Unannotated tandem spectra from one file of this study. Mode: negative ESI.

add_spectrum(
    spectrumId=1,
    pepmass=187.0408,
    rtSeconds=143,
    peaks=[(57.0331, 1), (60.0162, 1), (95.0822, 1), (111.8700, 1), (115.0190, 15), (187.0400, 100)]
)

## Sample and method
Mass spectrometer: LTQ-FT
